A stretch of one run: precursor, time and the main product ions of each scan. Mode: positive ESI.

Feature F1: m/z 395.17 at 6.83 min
large: 395.1670
medium: 119.0857; 157.1012; 173.0959; 199.1119; 215.1078; 271.1100; 271.1315; 299.1283; 299.1642; 317.1388; 363.1437; 377.1544; 377.2007

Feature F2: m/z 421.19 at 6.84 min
large: 421.1861
medium: 87.0440; 89.0597; 99.0443; 107.0856; 109.0648; 119.0858; 237.1276; 325.1432; 343.1544; 357.1692; 361.1657; 389.1610; 403.1715

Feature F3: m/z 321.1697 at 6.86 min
large: 123.0805; 127.0390; 147.0806; 243.1382; 285.1486; 289.1436; 303.1591; 321.1697
medium: 109.0648; 119.0855; 137.0963; 173.0961; 201.1274; 261.1488

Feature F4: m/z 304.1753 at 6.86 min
large: 177.0913; 195.1014; 209.1176; 237.1124; 255.1229
medium: 119.0858; 133.1009; 149.0964; 167.1070; 191.0822; 223.0959; 241.1070; 262.1513; 269.1388

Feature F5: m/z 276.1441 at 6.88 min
large: 155.0704
medium: 87.0442; 173.0811; 241.1072; 259.1175; 276.1440
small: 167.0702; 183.1019; 199.0968; 227.1273; 244.0961; 248.1256; 258.2214

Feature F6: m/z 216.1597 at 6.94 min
large: 86.0966; 128.1071; 170.1178
medium: 174.1491

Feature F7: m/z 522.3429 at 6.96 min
large: 522.3426
medium: 110.0966; 434.3275; 504.3308
small: 81.0702; 93.0698; 95.0855; 99.0443; 109.0649; 161.0966; 416.3164; 447.3480; 455.1728; 486.3247

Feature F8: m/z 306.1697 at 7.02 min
large: 271.1329; 289.1434
medium: 149.0598; 151.0754; 197.1326; 215.1433; 225.1277; 227.1432; 243.1381
small: 93.0699; 199.1483; 207.1173; 253.1224; 306.1690

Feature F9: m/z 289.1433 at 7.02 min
large: 149.0599; 197.1326; 215.1435; 225.1277; 243.1380; 271.1328; 289.1435
medium: 93.0700; 105.0700; 151.0754; 155.0857; 207.1173; 227.1432; 253.1224

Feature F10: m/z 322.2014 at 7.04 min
large: 115.0755; 322.2013
medium: 87.0442; 121.0649; 304.1906
small: 83.0494; 101.0599; 105.0548; 124.0758; 133.0860; 155.0705; 173.0816; 219.1232; 220.1334

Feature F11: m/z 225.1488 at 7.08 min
large: 109.1013
medium: 107.0856; 121.1012; 147.1169; 149.0962; 165.1275; 189.1275; 207.1381; 225.1486
small: 85.0649; 95.0856; 119.0856; 131.0854; 165.0911

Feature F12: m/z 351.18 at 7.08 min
large: 101.0598; 351.1798
medium: 107.0856; 119.0855; 133.1013; 145.1016; 157.1015; 171.1170; 203.1067; 231.1017; 273.1482; 287.1644; 315.1583; 333.1692

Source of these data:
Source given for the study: environmental samples
Instrument: Q Exactive
Preparation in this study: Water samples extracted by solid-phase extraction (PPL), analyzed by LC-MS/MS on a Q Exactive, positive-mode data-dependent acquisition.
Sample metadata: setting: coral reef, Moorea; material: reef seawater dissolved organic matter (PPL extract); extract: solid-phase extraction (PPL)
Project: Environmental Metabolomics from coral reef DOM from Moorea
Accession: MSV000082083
